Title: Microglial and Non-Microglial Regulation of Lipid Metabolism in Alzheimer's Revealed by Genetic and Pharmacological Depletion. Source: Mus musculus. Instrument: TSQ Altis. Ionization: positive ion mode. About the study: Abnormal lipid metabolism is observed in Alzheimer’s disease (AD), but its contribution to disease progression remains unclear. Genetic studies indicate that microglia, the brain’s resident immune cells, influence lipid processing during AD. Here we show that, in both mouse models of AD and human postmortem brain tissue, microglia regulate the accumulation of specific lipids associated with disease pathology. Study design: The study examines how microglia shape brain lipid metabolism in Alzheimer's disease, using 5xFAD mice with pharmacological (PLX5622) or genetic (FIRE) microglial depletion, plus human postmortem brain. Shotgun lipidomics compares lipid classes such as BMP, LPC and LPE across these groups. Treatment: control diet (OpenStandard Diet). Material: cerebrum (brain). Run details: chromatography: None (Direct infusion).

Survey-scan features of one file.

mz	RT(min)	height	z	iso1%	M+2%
431.1	9.09	5.0e5	-	-	-
408.2	9.09	4.9e5	-	-	-
711.4	9.09	4.9e5	-	-	-
420.2	9.09	4.8e5	-	-	-
403.2	9.09	4.8e5	-	-	-
577.4	9.09	4.7e5	-	-	-
461.3	9.09	4.6e5	-	-	-
477.3	9.09	4.6e5	-	-	-
361.2	9.09	4.5e5	-	-	-
433.2	9.09	4.5e5	-	-	-
443.2	9.09	4.4e5	-	-	-
719.5	9.09	4.4e5	1	63	-
629.3	9.09	4.4e5	-	-	-
669.4	9.09	4.3e5	-	-	-
519.3	9.09	4.3e5	-	-	-
698.5	9.09	4.3e5	-	-	-
452.2	9.09	4.3e5	-	-	-
447.2	9.09	4.2e5	-	-	-
651.5	9.09	4.2e5	-	-	-
553.3	9.09	4.2e5	-	-	-
381.2	9.09	4.2e5	-	-	-
435.1	9.09	4.2e5	-	-	-
731.6	9.09	4.2e5	-	-	-
515.1	9.09	4.1e5	-	-	-
707.5	9.09	4.1e5	-	-	-
360.2	9.09	4.1e5	-	-	-
551.1	9.09	4.1e5	-	-	-
600.4	9.09	4.0e5	1	62	-
411.2	9.09	4.0e5	-	-	-
603.3	9.09	4.0e5	-	-	-
368.2	9.09	4.0e5	-	-	-
407.2	9.09	3.9e5	-	-	-
703.5	9.09	3.9e5	-	-	-
667.3	9.09	3.9e5	1	52	-
387.1	9.09	3.9e5	-	-	-
649.4	9.09	3.8e5	-	-	-
715.5	9.09	3.8e5	-	-	-
647.5	9.09	3.8e5	-	-	-
395.1	9.09	3.7e5	-	-	-
394.2	9.09	3.6e5	-	-	-
463.2	9.09	3.6e5	-	-	-
687.4	9.09	3.5e5	-	-	-
449.2	9.09	3.5e5	-	-	-
455.2	9.09	3.4e5	-	-	-
729.3	9.09	3.4e5	-	-	-
726.5	9.09	3.3e5	-	-	-
713.5	9.09	3.3e5	-	-	-
727.4	9.09	3.2e5	-	-	-
552.3	9.09	3.2e5	-	-	-
659.5	9.09	3.2e5	-	-	-
604.4	9.09	3.2e5	-	-	-
702.5	9.09	3.2e5	-	-	-
515.3	9.20	4.6e5	-	-	-
377.1	9.28	2.7e7	1	20	-
421.2	9.28	1.6e7	1	25	-
465.2	9.28	8.3e6	1	25	-
393.1	9.28	6.5e6	1	22	-
365.1	9.28	4.7e6	-	-	-
437.2	9.28	4.1e6	-	-	-
509.2	9.28	3.9e6	1	30	-
376.1	9.28	3.1e6	-	-	-
419.2	9.28	2.8e6	-	-	-
463.2	9.28	2.2e6	-	-	-
553.3	9.28	1.9e6	-	-	-
464.3	9.28	1.8e6	-	-	-
388.2	9.28	9.7e5	-	-	-
358.2	9.28	8.6e5	-	-	-
645.4	9.31	4.1e5	-	-	-
806.6	9.37	5.8e6	1	53	-
826.6	9.37	1.5e6	1	55	-
883.6	9.37	4.0e5	-	-	-
760.6	9.39	2.6e7	1	47	26
674.4	9.39	2.6e7	1	41	12
734.5	9.39	1.3e7	1	48	-
810.6	9.39	6.2e6	1	55	-
834.6	9.39	3.5e6	1	57	-
836.6	9.39	2.2e6	1	54	-
688.4	9.39	2.0e6	-	-	-
809.6	9.39	1.6e6	-	-	-
731.5	9.39	1.5e6	-	-	-
728.5	9.39	8.8e5	-	-	-
876.6	9.39	6.2e5	-	-	-
858.6	9.39	5.1e5	-	-	-
872.5	9.39	4.7e5	-	-	-
970.5	9.96	3.2e6	-	-	-
998.6	9.96	9.6e5	-	-	-
942.6	9.96	6.4e5	1	80	-
892.5	9.96	6.3e5	1	74	-
902.6	9.96	6.0e5	1	71	-
895.4	9.96	5.9e5	-	-	-
886.6	9.96	5.9e5	-	-	-
896.5	9.96	5.6e5	-	-	-
941.7	9.96	4.8e5	-	-	-
906.5	9.96	4.6e5	1	71	-
980.6	9.96	4.4e5	-	-	-
889.6	9.96	4.0e5	-	-	-
953.5	9.96	3.7e5	-	-	-
938.6	9.96	3.7e5	-	-	-
994.7	9.96	3.6e5	-	-	-
920.5	9.96	3.4e5	-	-	-
929.7	9.96	3.2e5	-	-	-
384.1	9.98	6.0e7	-	-	-
355.1	9.98	5.2e7	1	23	17
385.2	9.98	2.9e7	1	23	11
397.2	9.98	2.2e7	1	31	17
373.1	9.98	2.0e7	1	28	-
481.3	9.98	1.8e7	1	32	13
525.3	9.98	1.7e7	1	41	18
544.3	9.98	1.7e7	-	-	-
545.3	9.98	1.7e7	1	33	-
413.2	9.98	1.6e7	1	33	27
369.2	9.98	1.6e7	1	27	-
457.3	9.98	1.5e7	1	35	14
353.2	9.98	1.3e7	-	-	-
409.2	9.98	1.3e7	1	32	24
501.3	9.98	1.2e7	1	42	19
573.4	9.98	1.2e7	1	41	25
485.3	9.98	1.1e7	1	43	22
569.4	9.98	1.1e7	1	42	16
441.3	9.98	1.0e7	1	37	-
529.3	9.98	1.0e7	1	53	-
429.3	9.98	1.0e7	1	35	21
589.4	9.98	9.5e6	1	51	25
613.5	9.98	9.4e6	1	44	22
572.4	9.98	9.0e6	-	-	-
562.3	9.98	8.6e6	1	50	-
375.1	9.98	8.2e6	-	-	-
617.4	9.98	8.2e6	1	44	20
473.3	9.98	8.1e6	1	40	28
371.2	9.98	7.9e6	-	-	-
361.1	9.98	7.8e6	1	31	-
354.2	9.98	7.4e6	-	-	-
593.3	9.98	7.4e6	1	49	-
541.3	9.98	7.1e6	1	35	-
633.4	9.98	7.1e6	1	41	23
657.5	9.98	7.1e6	1	46	24
389.2	9.98	6.8e6	-	-	-
661.5	9.98	6.8e6	1	42	21
512.3	9.98	6.7e6	-	-	-
517.2	9.98	6.7e6	1	43	28
401.2	9.98	6.0e6	-	-	-
392.1	9.98	5.7e6	-	-	-
677.5	9.98	5.6e6	1	40	-
561.3	9.98	5.2e6	-	-	-
732.5	9.98	5.2e6	1	52	-
391.1	9.98	5.2e6	-	-	-
583.2	9.98	5.1e6	1	52	-
701.6	9.98	4.7e6	1	49	-
506.3	9.98	4.7e6	-	-	-
495.3	9.98	4.6e6	-	-	-
443.2	9.98	4.5e6	-	-	-
379.2	9.98	4.5e6	-	-	-
403.2	9.98	4.5e6	-	-	-
420.2	9.98	4.4e6	-	-	-
396.2	9.98	4.4e6	-	-	-
685.4	9.98	4.4e6	1	50	-
405.2	9.98	4.2e6	-	-	-
359.1	9.98	4.2e6	-	-	-
577.2	9.98	4.2e6	1	48	-
513.3	9.98	4.1e6	1	38	-
497.3	9.98	4.1e6	-	-	-
445.2	9.98	4.1e6	1	44	-
667.3	9.98	4.1e6	1	65	-
585.4	9.98	3.9e6	1	48	-
395.1	9.98	3.9e6	-	-	-
425.2	9.98	3.8e6	-	-	-
439.2	9.98	3.8e6	-	-	-
629.5	9.98	3.7e6	1	46	-
435.1	9.98	3.7e6	-	-	-
627.4	9.98	3.7e6	1	55	-
649.4	9.98	3.7e6	1	49	-
488.3	9.98	3.6e6	-	-	-
390.2	9.98	3.6e6	-	-	-
524.3	9.98	3.5e6	-	-	-
453.2	9.98	3.5e6	1	37	-
605.4	9.98	3.5e6	1	54	-
372.1	9.98	3.4e6	-	-	-
400.2	9.98	3.4e6	-	-	-
749.5	9.98	3.4e6	-	-	-
673.3	9.98	3.4e6	-	-	-
489.3	9.98	3.4e6	1	48	-
579.4	9.98	3.3e6	-	-	-
750.5	9.98	3.2e6	-	-	-
367.2	9.98	3.2e6	-	-	-
471.2	9.98	3.2e6	-	-	-
539.4	9.98	3.2e6	-	-	-
531.3	9.98	3.2e6	-	-	-
607.4	9.98	3.1e6	1	49	-
383.2	9.98	3.1e6	-	-	-
559.3	9.98	3.1e6	1	51	-
533.3	9.98	3.0e6	1	50	-
532.3	9.98	3.0e6	-	-	-
351.1	9.98	3.0e6	-	-	-
669.4	9.98	2.9e6	1	52	-
433.2	9.98	2.9e6	-	-	-
540.4	9.98	2.9e6	-	-	-
467.2	9.98	2.9e6	1	49	-
611.4	9.98	2.9e6	-	-	-
480.3	9.98	2.8e6	-	-	-
537.4	9.98	2.7e6	-	-	-
595.3	9.98	2.7e6	1	60	-
388.2	9.98	2.7e6	-	-	-
671.5	9.98	2.7e6	1	58	-
408.2	9.98	2.7e6	-	-	-
705.5	9.98	2.7e6	1	51	-
640.4	9.98	2.7e6	-	-	-
368.2	9.98	2.7e6	-	-	-
440.2	9.98	2.7e6	-	-	-
528.3	9.98	2.6e6	-	-	-
564.4	9.98	2.6e6	-	-	-
597.3	9.98	2.6e6	-	-	-
565.3	9.98	2.6e6	-	-	-
507.3	9.98	2.6e6	-	-	-
451.2	9.98	2.6e6	-	-	-
412.2	9.98	2.6e6	-	-	-
381.1	9.98	2.5e6	-	-	-
624.5	9.98	2.5e6	-	-	-
407.2	9.98	2.5e6	-	-	-
631.5	9.98	2.5e6	1	51	-
427.2	9.98	2.5e6	-	-	-
444.3	9.98	2.5e6	-	-	-
496.3	9.98	2.5e6	-	-	-
515.3	9.98	2.4e6	-	-	-
745.6	9.98	2.4e6	-	-	-
469.2	9.98	2.4e6	-	-	-
612.5	9.98	2.4e6	-	-	-
621.4	9.98	2.3e6	1	60	-
715.5	9.98	2.3e6	1	56	-
404.2	9.98	2.3e6	-	-	-
426.2	9.98	2.3e6	-	-	-
601.4	9.98	2.3e6	1	48	-
523.3	9.98	2.3e6	-	-	-
721.5	9.98	2.3e6	-	-	-
543.3	9.98	2.2e6	-	-	-
600.4	9.98	2.2e6	-	-	-
360.2	9.98	2.2e6	-	-	-
641.5	9.98	2.2e6	1	66	-
580.3	9.98	2.2e6	-	-	-
609.4	9.98	2.2e6	-	-	-
417.2	9.98	2.2e6	-	-	-
592.4	9.98	2.2e6	-	-	-
554.4	9.98	2.1e6	-	-	-
625.4	9.98	2.1e6	-	-	-
418.2	9.98	2.1e6	-	-	-
479.2	9.98	2.1e6	-	-	-
491.3	9.98	2.1e6	-	-	-
499.3	9.98	2.1e6	-	-	-
438.2	9.98	2.1e6	-	-	-
511.3	9.98	2.0e6	-	-	-
714.3	9.98	2.0e6	-	-	-
477.2	9.98	2.0e6	-	-	-
447.2	9.98	2.0e6	-	-	-
380.2	9.98	2.0e6	-	-	-
557.4	9.98	2.0e6	-	-	-
555.4	9.98	2.0e6	-	-	-
470.3	9.98	2.0e6	-	-	-
452.2	9.98	2.0e6	-	-	-
551.3	9.98	2.0e6	-	-	-
687.4	9.98	1.9e6	-	-	-
406.2	9.98	1.9e6	-	-	-
568.4	9.98	1.9e6	-	-	-
746.6	9.98	1.9e6	-	-	-
456.3	9.98	1.9e6	-	-	-
616.4	9.98	1.9e6	-	-	-
598.3	9.98	1.9e6	-	-	-
623.4	9.98	1.8e6	-	-	-
566.5	9.98	1.8e6	-	-	-
461.2	9.98	1.8e6	-	-	-
508.3	9.98	1.8e6	-	-	-
493.3	9.98	1.8e6	-	-	-
366.2	9.98	1.8e6	-	-	-
423.2	9.98	1.8e6	-	-	-
587.5	9.98	1.8e6	-	-	-
455.2	9.98	1.8e6	-	-	-
603.4	9.98	1.8e6	-	-	-
548.4	9.98	1.8e6	-	-	-
654.5	9.98	1.7e6	-	-	-
645.6	9.98	1.7e6	1	51	-
651.5	9.98	1.7e6	1	64	-
424.2	9.98	1.7e6	-	-	-
434.2	9.98	1.7e6	-	-	-
538.3	9.98	1.7e6	-	-	-
500.3	9.98	1.7e6	-	-	-
478.3	9.98	1.7e6	-	-	-
484.3	9.98	1.7e6	-	-	-
581.3	9.98	1.7e6	-	-	-
535.3	9.98	1.7e6	-	-	-
352.2	9.98	1.7e6	-	-	-
432.2	9.98	1.6e6	-	-	-
505.2	9.98	1.6e6	-	-	-
549.4	9.98	1.6e6	-	-	-
536.3	9.98	1.6e6	-	-	-
449.2	9.98	1.6e6	-	-	-
660.5	9.98	1.6e6	-	-	-
626.4	9.98	1.6e6	-	-	-
656.5	9.98	1.6e6	-	-	-
643.5	9.98	1.5e6	-	-	-
522.3	9.98	1.5e6	-	-	-
382.1	9.98	1.5e6	-	-	-
552.3	9.98	1.5e6	-	-	-
494.3	9.98	1.5e6	-	-	-
567.3	9.98	1.5e6	-	-	-
556.4	9.98	1.5e6	-	-	-
460.3	9.98	1.5e6	-	-	-
558.4	9.98	1.5e6	-	-	-
521.2	9.98	1.5e6	-	-	-
588.4	9.98	1.5e6	-	-	-
450.3	9.98	1.4e6	-	-	-
428.2	9.98	1.4e6	-	-	-
582.3	9.98	1.4e6	-	-	-
610.4	9.98	1.4e6	-	-	-
492.3	9.98	1.4e6	-	-	-
476.3	9.98	1.4e6	-	-	-
550.4	9.98	1.4e6	-	-	-
604.4	9.98	1.3e6	-	-	-
684.4	9.98	1.3e6	-	-	-
717.5	9.98	1.3e6	1	73	-
689.5	9.98	1.2e6	1	41	-
647.4	9.98	1.2e6	-	-	-
520.3	9.98	1.2e6	-	-	-
655.5	9.98	1.2e6	-	-	-
639.4	9.98	1.2e6	-	-	-
637.3	9.98	1.2e6	-	-	-
448.2	9.98	1.2e6	-	-	-
665.1	9.98	1.1e6	-	-	-
648.4	9.98	1.1e6	-	-	-
644.4	9.98	1.1e6	-	-	-
462.2	9.98	1.1e6	-	-	-
638.5	9.98	9.7e5	-	-	-
719.5	9.98	9.6e5	-	-	-
744.6	9.98	8.4e5	-	-	-
729.5	9.98	8.2e5	-	-	-
720.5	9.98	7.6e5	-	-	-
727.5	9.98	7.2e5	-	-	-
868.6	9.98	5.6e5	-	-	-
901.6	9.98	5.0e5	-	-	-
877.6	9.98	4.7e5	-	-	-
915.7	9.98	4.6e5	1	68	-
881.6	9.98	4.4e5	-	-	-
874.5	9.98	4.2e5	-	-	-
905.6	9.98	4.1e5	-	-	-
966.5	9.98	3.6e5	-	-	-
925.6	9.98	3.3e5	-	-	-
928.6	9.98	3.2e5	-	-	-
350.2	10.00	5.7e6	-	-	-
363.2	10.00	5.5e6	1	36	-
777.6	10.00	1.5e6	-	-	-
730.6	10.00	1.4e6	-	-	-
691.4	10.00	8.8e5	-	-	-
874.8	10.00	7.1e5	-	-	-
875.6	10.00	6.8e5	-	-	-
867.6	10.00	4.4e5	-	-	-
866.6	10.02	4.9e5	-	-	-
982.6	10.02	3.7e5	-	-	-
723.6	12.03	2.3e6	-	-	-
864.2	12.06	3.2e5	-	-	-
711.3	12.08	8.7e5	-	-	-
913.8	12.08	6.0e5	-	-	-
912.5	12.08	3.3e5	-	-	-
897.3	12.09	4.2e5	-	-	-
690.2	12.11	3.4e5	-	-	-
604.2	12.16	3.8e5	-	-	-
882.2	12.16	3.2e5	-	-	-
603.1	12.19	3.8e5	-	-	-
945.6	12.19	3.6e5	-	-	-
751.1	12.21	6.2e5	-	-	-
687.6	12.21	4.5e5	-	-	-
661.7	12.21	3.7e5	-	-	-
721.0	12.21	3.2e5	-	-	-
911.7	12.23	3.5e5	-	-	-
721.4	12.28	3.7e5	-	-	-
870.4	12.29	5.0e5	-	-	-
575.2	12.29	3.2e5	-	-	-
750.7	12.31	9.3e5	-	-	-
574.7	12.31	3.5e5	-	-	-
599.5	12.31	3.3e5	-	-	-
747.1	12.33	1.3e6	-	-	-
913.2	12.33	4.2e5	-	-	-
688.0	12.34	4.0e5	-	-	-
731.1	12.39	6.1e5	-	-	-
595.8	12.39	4.9e5	-	-	-
675.5	12.44	9.2e5	-	-	-
903.9	12.49	3.2e5	1	66	-
748.7	12.54	1.2e6	-	-	-
566.2	12.54	6.0e5	-	-	-
898.2	12.54	4.1e5	-	-	-
892.5	12.54	3.2e5	-	-	-
871.8	12.68	3.9e5	-	-	-
915.4	12.69	4.0e5	1	73	-
624.1	12.71	5.0e5	-	-	-
778.4	12.73	1.2e6	-	-	-
888.2	12.73	3.5e5	-	-	-
874.8	12.78	3.9e5	-	-	-
892.2	12.78	3.3e5	-	-	-
718.8	12.79	3.4e5	-	-	-
749.3	12.81	1.2e6	-	-	-
866.8	12.84	3.8e5	1	75	-
729.0	12.84	3.3e5	-	-	-
928.1	12.86	3.2e5	-	-	-
565.9	12.88	3.2e5	-	-	-
